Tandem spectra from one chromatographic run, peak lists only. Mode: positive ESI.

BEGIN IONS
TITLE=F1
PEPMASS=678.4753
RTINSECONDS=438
89.062 8
133.086 7
184.073 100
185.077 12
191.115 8
193.115 9
264.269 9
291.226 17
306.212 7
314.272 8
319.224 10
337.124 6
365.098 8
380.240 9
381.246 12
403.194 7
424.210 6
495.270 9
551.320 10
607.382 9
623.603 7
678.478 6
END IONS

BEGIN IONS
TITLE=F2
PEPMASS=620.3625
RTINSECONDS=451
149.137 18
178.122 15
184.072 18
191.107 100
192.116 14
209.115 19
219.171 15
237.036 20
251.005 14
251.127 68
295.129 16
307.120 17
335.195 19
355.158 14
371.164 40
371.202 19
477.980 17
478.011 14
509.258 15
511.179 16
540.012 46
547.072 15
END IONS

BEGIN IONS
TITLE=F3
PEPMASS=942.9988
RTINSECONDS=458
138.058 8
186.073 8
204.090 22
205.090 15
274.091 21
292.098 21
366.139 100
367.135 20
369.157 8
445.251 7
454.149 9
520.508 11
521.503 9
569.221 20
657.227 56
658.233 31
659.254 8
740.782 7
758.030 10
768.590 11
844.617 8
940.436 12
END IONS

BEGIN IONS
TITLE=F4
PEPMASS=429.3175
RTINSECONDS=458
95.088 11
123.040 6
125.003 5
135.124 7
154.967 5
163.019 6
184.079 8
197.071 6
205.036 4
215.019 4
226.009 5
255.927 4
259.138 7
319.187 5
322.982 5
339.217 5
366.318 4
394.312 5
413.094 4
429.315 100
END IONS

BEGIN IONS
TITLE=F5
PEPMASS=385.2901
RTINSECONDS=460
84.086 8
90.040 8
123.117 11
134.097 7
172.949 8
190.965 6
193.082 9
200.014 7
202.109 9
208.117 11
233.030 8
246.238 6
293.066 6
295.201 10
310.305 7
310.343 6
319.194 12
331.234 6
346.227 6
385.290 100
END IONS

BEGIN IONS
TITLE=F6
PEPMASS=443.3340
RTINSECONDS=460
98.075 4
109.123 4
119.085 4
125.059 4
154.097 5
158.089 4
165.090 100
166.090 11
167.109 8
179.111 5
180.108 6
181.121 19
205.160 4
237.112 6
239.157 6
284.941 5
285.967 5
296.694 8
325.236 8
340.221 4
421.141 6
443.338 26
END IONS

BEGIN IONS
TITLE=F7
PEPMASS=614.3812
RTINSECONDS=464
118.083 11
126.062 11
135.125 11
138.057 93
144.067 14
157.089 12
168.068 66
173.067 10
186.076 37
204.087 67
205.088 27
252.263 15
264.269 100
265.269 28
282.279 20
339.139 12
366.136 30
502.498 24
520.509 66
521.513 35
522.521 11
611.320 10
END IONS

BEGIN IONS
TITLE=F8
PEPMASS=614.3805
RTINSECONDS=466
133.086 16
138.057 71
144.064 11
168.065 43
186.077 21
204.087 46
239.243 10
245.237 10
249.106 10
252.269 11
253.270 12
264.268 100
265.275 22
266.268 10
366.134 16
367.140 16
502.503 17
503.494 15
504.503 11
520.505 58
521.507 23
561.242 10
END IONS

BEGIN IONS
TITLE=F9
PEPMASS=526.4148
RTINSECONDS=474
84.082 5
95.088 5
97.106 5
102.095 11
103.100 5
120.085 5
123.114 8
123.143 7
133.090 5
186.125 6
235.134 6
237.148 5
255.230 59
283.111 7
312.174 5
312.288 100
313.290 7
341.305 9
361.212 6
382.159 6
383.245 6
526.411 14
END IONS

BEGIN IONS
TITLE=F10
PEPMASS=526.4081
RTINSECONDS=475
81.071 9
81.087 7
102.093 16
123.120 11
124.123 5
136.121 5
167.076 4
193.200 6
205.082 4
211.203 5
220.131 6
252.117 4
255.137 5
255.231 39
255.273 5
272.263 6
286.034 5
312.287 100
313.296 13
341.293 10
465.322 5
526.410 13
END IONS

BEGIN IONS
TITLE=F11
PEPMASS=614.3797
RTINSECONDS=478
126.057 11
127.041 6
138.056 88
139.061 5
144.066 8
145.050 4
168.065 55
169.068 5
186.078 24
204.086 43
252.268 11
264.267 100
265.271 20
266.274 4
282.278 9
366.136 13
502.496 17
503.496 8
504.507 5
520.504 50
521.512 24
598.457 4
END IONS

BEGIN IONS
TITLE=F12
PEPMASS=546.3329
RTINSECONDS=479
119.088 4
263.046 12
281.049 2
319.108 44
320.106 7
375.170 100
376.172 16
377.181 3
393.180 3
431.231 28
432.240 14
487.300 5
488.299 2
END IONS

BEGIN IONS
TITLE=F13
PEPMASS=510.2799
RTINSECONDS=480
127.124 2
138.056 2
164.927 3
176.147 2
181.094 3
211.145 3
216.125 2
232.111 3
263.053 2
269.143 3
308.156 2
310.144 2
317.045 4
365.152 2
399.151 2
453.209 39
454.210 9
454.263 2
507.262 5
508.218 2
508.271 3
510.280 100
END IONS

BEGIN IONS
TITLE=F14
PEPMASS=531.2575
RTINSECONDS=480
91.058 6
118.085 5
123.079 5
177.101 6
193.118 4
231.987 4
233.109 4
249.180 5
264.270 9
282.280 4
289.248 4
295.032 5
311.289 6
319.107 6
375.174 5
376.172 13
388.996 5
415.186 5
443.344 6
448.990 5
510.276 5
531.260 100
END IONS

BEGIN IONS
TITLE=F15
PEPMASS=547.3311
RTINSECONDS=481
263.046 12
319.109 32
320.108 2
337.116 3
375.170 100
376.174 17
377.187 2
393.185 7
431.234 20
432.234 8
487.292 10
488.299 4
489.304 2
509.279 4
END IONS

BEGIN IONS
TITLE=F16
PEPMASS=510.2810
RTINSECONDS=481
92.065 2
149.098 2
171.100 2
260.124 2
274.964 3
321.237 2
361.304 2
367.309 2
376.176 2
397.140 4
434.233 2
449.733 2
450.367 2
453.217 32
454.166 2
454.217 13
455.217 4
471.226 2
472.263 2
507.268 4
508.280 3
510.279 100
END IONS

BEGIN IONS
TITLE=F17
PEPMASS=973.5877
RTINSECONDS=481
184.073 3
216.098 3
264.276 3
282.139 3
294.140 3
319.101 3
375.170 27
375.339 3
376.180 4
431.235 48
432.241 24
484.427 3
485.269 4
487.295 100
487.556 3
488.303 32
488.584 3
489.297 7
490.315 6
505.307 4
528.342 3
630.627 7
END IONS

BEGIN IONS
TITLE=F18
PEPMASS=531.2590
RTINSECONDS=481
121.103 4
126.071 5
138.067 7
144.068 5
169.085 7
186.216 6
203.180 4
233.043 5
240.097 5
264.045 5
264.266 7
265.267 4
309.162 5
319.100 4
320.109 4
375.168 14
375.387 5
385.228 4
389.300 4
511.271 4
515.242 4
531.260 100
END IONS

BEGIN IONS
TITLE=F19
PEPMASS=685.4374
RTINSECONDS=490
138.055 5
155.105 5
160.118 6
160.955 6
170.089 6
184.073 62
196.109 7
202.038 7
238.114 6
251.120 5
269.145 6
311.250 9
435.353 5
481.376 8
496.268 7
499.383 5
509.276 9
510.284 7
520.505 6
553.332 7
554.540 6
685.433 100
END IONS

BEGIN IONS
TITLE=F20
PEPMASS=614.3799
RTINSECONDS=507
138.058 64
139.062 13
168.070 22
169.070 6
186.076 38
204.087 41
252.267 6
264.267 100
265.142 6
265.269 15
282.274 6
311.149 8
366.138 38
367.140 7
490.504 7
491.499 6
502.489 31
503.502 15
520.504 51
521.514 27
522.513 8
612.409 7
END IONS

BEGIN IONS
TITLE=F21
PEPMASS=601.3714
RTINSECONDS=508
95.049 7
101.066 11
107.053 7
118.090 9
148.086 13
149.066 9
162.029 8
163.115 29
164.117 8
189.075 9
267.120 100
269.152 7
275.142 10
285.108 8
309.141 11
323.185 57
324.185 40
415.166 22
471.238 38
472.233 11
527.304 19
528.305 17
END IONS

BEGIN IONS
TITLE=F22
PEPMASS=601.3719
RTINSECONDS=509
107.052 13
145.104 9
149.063 13
163.115 14
177.119 9
219.170 9
220.179 10
247.194 8
267.124 90
268.125 15
309.128 6
323.183 100
324.187 15
347.319 6
372.228 6
415.178 26
416.178 11
433.188 8
471.226 7
527.300 15
583.354 9
599.438 7
END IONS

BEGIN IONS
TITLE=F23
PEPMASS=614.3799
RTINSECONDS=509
138.057 74
144.067 23
168.064 39
169.069 6
179.068 10
186.076 45
204.089 37
205.091 6
256.269 9
264.270 100
265.154 8
265.269 16
282.276 15
311.147 8
366.137 32
367.143 14
367.207 7
502.498 33
504.512 15
520.510 54
521.512 20
522.515 9
END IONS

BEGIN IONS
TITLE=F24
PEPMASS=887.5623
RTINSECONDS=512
95.086 6
121.111 6
184.073 46
184.115 6
203.178 9
249.254 7
283.018 34
284.023 7
341.303 28
342.310 8
555.269 6
603.533 10
606.563 7
625.510 17
626.516 7
627.537 100
628.536 70
629.548 29
630.542 13
884.786 6
885.546 12
887.562 11
END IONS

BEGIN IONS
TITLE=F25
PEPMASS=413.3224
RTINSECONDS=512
79.060 10
99.049 9
102.056 8
120.090 6
130.052 8
143.086 6
172.060 7
172.080 6
190.083 7
212.029 7
244.946 9
337.193 8
345.350 10
411.384 6
413.323 100
END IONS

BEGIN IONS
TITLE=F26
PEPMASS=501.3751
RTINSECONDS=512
131.087 4
135.118 6
139.081 5
165.090 100
166.090 7
167.030 4
179.104 7
181.088 4
181.122 32
197.078 5
203.074 5
208.137 6
220.147 5
239.170 5
253.180 12
260.072 4
277.182 4
317.005 4
319.132 5
325.231 11
499.301 15
501.372 7
END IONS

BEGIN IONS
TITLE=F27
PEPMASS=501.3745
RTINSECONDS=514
123.047 8
137.098 7
163.076 7
163.115 7
165.090 100
166.095 10
181.122 50
187.149 7
193.084 10
197.090 14
215.097 8
231.143 9
236.127 15
254.170 7
277.152 7
295.154 9
325.234 17
326.232 7
338.279 11
379.051 7
381.309 7
499.309 33
END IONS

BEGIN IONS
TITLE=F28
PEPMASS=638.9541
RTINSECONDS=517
115.075 37
117.094 71
157.122 36
175.132 70
186.122 41
207.141 25
208.068 24
233.172 54
244.162 26
291.213 39
331.210 29
387.240 32
389.252 36
390.256 32
447.290 100
465.382 25
503.325 46
563.381 45
564.374 50
637.303 24
637.415 47
638.948 39
END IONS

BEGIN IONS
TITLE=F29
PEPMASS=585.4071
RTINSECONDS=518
97.074 7
125.100 8
141.098 7
173.146 8
205.086 9
207.139 22
208.138 14
234.151 43
235.152 25
237.109 7
247.084 8
262.145 21
263.141 12
274.100 7
280.153 100
281.154 27
298.164 10
327.264 8
397.221 7
414.250 8
421.258 9
527.376 8
END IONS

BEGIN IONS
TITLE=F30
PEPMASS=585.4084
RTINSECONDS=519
104.115 15
153.129 10
163.160 10
201.139 10
204.116 11
207.146 28
216.141 15
234.148 98
242.097 34
262.140 13
280.152 100
322.166 10
323.172 10
354.224 13
355.227 10
368.241 10
385.195 10
392.257 13
396.231 11
490.355 9
526.364 16
583.392 10
END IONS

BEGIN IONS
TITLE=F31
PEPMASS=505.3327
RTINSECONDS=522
107.053 31
119.090 15
155.014 16
163.114 20
190.123 50
208.134 27
216.098 16
233.097 20
236.132 45
249.110 37
252.126 20
254.140 52
330.161 16
332.182 65
333.267 20
388.249 21
444.305 100
445.315 24
502.307 21
502.352 17
503.362 20
505.330 70
END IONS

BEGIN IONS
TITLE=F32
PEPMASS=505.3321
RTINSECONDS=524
115.057 12
167.084 10
190.123 29
192.108 15
208.130 32
234.114 17
236.129 72
254.132 17
254.157 13
296.022 15
305.171 60
306.168 17
332.184 58
392.208 26
393.212 11
442.304 24
444.306 100
445.315 29
469.352 13
502.325 11
503.368 11
505.328 99
END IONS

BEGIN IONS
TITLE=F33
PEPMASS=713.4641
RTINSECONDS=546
146.986 4
147.012 4
149.067 5
184.074 100
185.079 4
305.174 4
323.146 31
337.272 5
379.209 13
415.177 6
471.196 16
471.234 13
527.290 6
542.492 4
543.491 6
544.499 4
577.508 4
583.318 6
585.328 5
655.470 9
666.484 8
667.492 5
END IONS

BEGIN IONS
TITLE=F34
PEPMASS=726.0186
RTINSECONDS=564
121.103 8
146.984 11
164.008 8
184.076 39
185.083 9
305.282 7
337.274 34
339.290 100
340.292 12
363.292 15
364.292 8
390.272 10
392.290 11
542.491 76
543.495 33
585.519 6
586.523 6
587.538 11
666.482 87
667.486 45
668.485 6
681.477 6
END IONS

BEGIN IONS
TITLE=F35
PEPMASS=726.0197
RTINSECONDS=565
120.970 11
146.983 19
184.074 53
185.077 8
186.081 8
279.267 12
307.295 9
337.270 34
338.277 9
339.289 97
340.294 13
361.279 13
363.289 23
390.273 24
542.490 93
543.487 29
585.524 8
587.533 21
666.482 100
667.484 27
681.484 12
682.487 8
END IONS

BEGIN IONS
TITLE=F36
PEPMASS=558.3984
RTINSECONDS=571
95.088 7
153.091 9
155.070 5
162.133 6
169.053 7
169.103 6
177.091 100
178.131 6
191.107 6
193.118 48
209.156 8
241.068 6
255.111 7
281.167 7
282.176 6
309.207 12
311.220 7
337.238 14
337.285 9
349.138 6
442.329 10
469.347 11
END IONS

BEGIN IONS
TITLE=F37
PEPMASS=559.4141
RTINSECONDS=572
133.088 5
135.118 4
153.095 5
154.096 4
173.138 6
177.089 100
178.089 9
178.118 4
191.113 5
193.118 32
194.115 4
199.099 8
221.154 4
224.173 4
237.143 9
281.172 17
309.204 12
310.208 5
337.234 6
403.193 4
413.293 16
557.462 4
END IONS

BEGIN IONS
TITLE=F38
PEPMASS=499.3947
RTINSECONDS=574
109.105 14
135.093 5
137.132 6
149.057 4
157.105 5
179.063 7
207.131 4
238.038 5
291.313 9
296.219 8
296.254 5
499.392 100
END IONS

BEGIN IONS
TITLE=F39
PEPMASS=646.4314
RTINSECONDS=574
191.159 4
213.112 4
217.103 4
225.111 12
234.149 16
235.152 5
239.145 4
241.095 4
249.116 6
262.140 9
262.241 4
280.150 22
281.155 7
284.300 4
474.278 9
475.282 6
475.533 5
534.301 6
586.411 21
587.399 11
644.481 4
646.423 100
END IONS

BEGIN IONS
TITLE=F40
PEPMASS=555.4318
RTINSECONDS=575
111.083 3
153.088 5
164.124 3
165.164 4
179.106 4
181.123 40
190.124 3
197.080 7
206.119 6
208.134 37
209.135 6
221.080 4
226.141 4
234.114 10
236.128 100
237.129 7
252.122 3
254.140 18
275.200 4
405.275 3
500.384 3
536.373 3
END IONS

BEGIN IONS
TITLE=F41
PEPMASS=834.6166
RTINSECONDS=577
121.106 3
146.980 8
184.074 100
185.076 6
186.077 4
203.180 4
269.231 3
361.272 12
362.282 3
474.369 8
649.514 9
650.518 5
651.529 5
651.611 3
652.529 3
653.542 6
693.607 2
773.513 10
774.499 8
775.517 7
831.551 2
832.581 10
END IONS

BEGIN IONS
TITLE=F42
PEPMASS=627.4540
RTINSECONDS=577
102.089 9
115.087 12
139.075 11
151.079 8
154.085 9
202.114 10
204.136 13
205.120 24
205.142 9
223.067 10
247.096 8
248.129 100
249.135 10
263.122 9
266.136 56
284.149 45
285.139 10
286.156 9
333.244 9
355.064 20
375.080 9
463.302 9
END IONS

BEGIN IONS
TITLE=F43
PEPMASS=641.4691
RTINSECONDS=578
97.071 10
191.143 9
216.137 23
217.141 10
223.095 18
234.147 28
236.132 9
244.130 30
250.135 10
260.132 12
262.144 24
263.146 9
278.137 20
280.154 100
281.141 23
296.149 13
298.164 51
299.161 27
410.280 12
477.316 20
586.410 9
639.414 12
END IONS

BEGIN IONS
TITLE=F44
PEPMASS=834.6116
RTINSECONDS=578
101.065 3
146.982 9
184.074 100
185.075 6
186.077 3
361.273 11
362.275 4
363.302 3
389.307 3
474.361 4
629.562 3
649.517 8
651.536 5
652.524 3
773.505 4
774.509 6
774.551 3
775.523 3
777.573 3
831.573 3
832.574 11
834.607 8
END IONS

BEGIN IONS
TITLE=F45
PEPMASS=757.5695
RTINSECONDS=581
184.074 100
185.079 3
339.289 4
362.275 2
363.286 3
613.549 4
614.558 3
615.560 2
754.565 3
END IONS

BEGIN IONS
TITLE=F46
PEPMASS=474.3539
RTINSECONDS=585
107.087 4
134.090 4
137.072 5
155.072 5
169.090 7
173.037 6
197.080 4
249.066 40
305.129 100
306.098 5
306.135 10
307.137 4
361.193 97
362.192 38
362.232 10
363.189 5
363.241 4
364.421 4
403.188 4
417.253 22
427.299 4
474.353 60
END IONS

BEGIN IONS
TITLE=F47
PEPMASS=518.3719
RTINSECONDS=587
97.069 4
130.161 3
137.132 3
184.072 3
249.062 4
271.235 2
295.231 2
305.127 26
305.184 3
306.140 6
307.156 3
361.190 100
362.193 15
385.379 3
405.276 3
417.251 34
418.259 11
473.318 9
474.320 3
499.424 2
515.393 3
END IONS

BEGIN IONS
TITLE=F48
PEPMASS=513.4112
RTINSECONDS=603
88.077 4
89.065 2
237.147 4
256.275 5
272.250 3
283.262 14
284.272 3
373.354 2
493.427 2
510.303 2
513.412 100
END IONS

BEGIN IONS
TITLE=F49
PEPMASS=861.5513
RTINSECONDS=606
149.061 12
184.068 7
267.116 11
415.174 92
416.181 18
471.235 83
471.294 9
472.238 24
527.300 100
528.300 33
563.223 24
565.239 11
581.230 39
582.232 9
583.253 14
583.367 9
619.290 20
637.287 18
639.298 8
675.361 11
677.347 9
731.419 13
END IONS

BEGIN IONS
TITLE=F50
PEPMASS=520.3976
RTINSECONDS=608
131.085 4
149.096 9
163.158 5
181.123 5
190.122 13
191.106 28
208.063 5
208.145 4
209.116 25
219.108 4
222.080 5
232.131 14
237.116 4
250.141 100
251.146 18
252.146 7
254.135 8
260.122 5
278.137 17
296.149 24
408.271 15
520.395 38
END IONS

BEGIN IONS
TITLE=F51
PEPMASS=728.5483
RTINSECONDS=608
146.982 12
164.009 3
165.010 2
184.074 100
337.274 10
339.288 24
340.288 6
390.274 3
392.292 4
393.297 2
523.469 6
524.476 3
542.497 3
545.448 6
585.520 2
586.525 3
589.552 4
668.494 2
669.448 10
670.449 3
END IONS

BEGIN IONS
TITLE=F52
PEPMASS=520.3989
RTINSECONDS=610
129.072 5
147.115 4
149.097 17
163.113 4
165.094 4
184.075 10
190.126 15
191.109 22
204.147 5
232.135 9
250.145 100
251.145 17
253.171 4
278.139 16
279.145 8
296.148 18
297.155 10
372.322 4
408.273 17
409.270 4
518.311 4
520.402 36
END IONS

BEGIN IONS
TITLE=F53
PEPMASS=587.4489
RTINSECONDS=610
147.043 3
149.058 3
176.213 2
177.089 100
178.089 10
193.051 7
193.122 20
194.126 5
207.136 3
211.059 9
213.078 9
237.146 4
282.174 4
309.202 30
310.204 2
337.234 21
338.235 5
353.260 4
389.003 3
441.314 6
461.348 3
469.353 9
END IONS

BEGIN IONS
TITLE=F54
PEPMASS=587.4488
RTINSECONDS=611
95.088 3
137.068 3
165.059 3
177.090 100
178.093 3
179.104 3
182.185 3
183.066 3
193.120 26
194.128 3
211.055 4
223.166 3
267.122 3
281.180 10
309.197 10
314.290 3
325.234 4
337.231 9
381.267 4
441.316 12
443.319 3
469.349 11
END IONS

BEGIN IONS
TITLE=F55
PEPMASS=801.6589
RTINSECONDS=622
98.988 2
104.113 3
137.138 2
184.074 100
184.133 2
185.077 12
385.275 2
797.632 4
798.629 2
END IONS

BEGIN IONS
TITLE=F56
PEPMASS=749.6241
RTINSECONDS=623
79.063 3
107.090 3
163.149 3
184.074 100
185.076 12
186.074 4
294.323 3
360.261 3
361.272 23
362.278 7
387.285 4
392.289 3
416.285 3
605.550 26
606.554 8
607.549 5
611.540 6
612.533 4
695.473 4
707.506 3
709.512 3
746.601 6
END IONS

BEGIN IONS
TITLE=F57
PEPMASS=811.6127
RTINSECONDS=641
86.104 4
146.984 19
184.075 100
185.078 10
186.129 5
208.002 4
264.276 4
279.162 4
291.086 4
362.272 4
603.546 4
604.542 4
624.521 9
626.531 4
627.542 10
750.532 4
751.520 11
752.541 6
807.562 7
808.598 14
809.590 6
811.604 5
END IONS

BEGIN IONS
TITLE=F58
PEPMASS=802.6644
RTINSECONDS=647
121.111 4
146.983 4
179.146 4
184.074 100
185.076 16
265.249 3
271.239 3
359.247 5
375.289 6
388.305 3
603.373 4
621.509 4
623.497 9
745.482 4
747.488 6
750.498 3
END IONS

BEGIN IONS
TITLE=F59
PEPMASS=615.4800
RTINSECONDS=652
177.090 100
178.096 8
179.104 4
181.128 4
193.120 46
193.147 4
194.117 8
249.143 5
263.155 4
266.179 7
303.021 4
309.200 18
325.231 4
337.237 26
338.232 6
353.275 5
381.270 5
469.350 25
470.364 3
497.372 5
498.374 3
613.572 3
END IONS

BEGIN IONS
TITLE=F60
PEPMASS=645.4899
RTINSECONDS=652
97.070 5
177.090 100
193.127 24
194.121 6
214.032 4
249.147 4
265.186 9
266.172 5
277.135 5
279.153 4
305.157 5
309.200 16
322.166 4
337.236 24
338.240 6
360.216 4
378.225 5
409.289 4
411.274 4
469.356 20
498.383 6
643.520 10
END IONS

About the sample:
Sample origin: Homo sapiens
Acquired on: maXis
Extract: ethyl acetate and methanol
Material: sputum
Clinical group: cystic fibrosis
Method: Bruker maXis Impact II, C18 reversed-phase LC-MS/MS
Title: Longitudinal CF Sputum Samples
Keywords: Cystic Fibrosis
Accession: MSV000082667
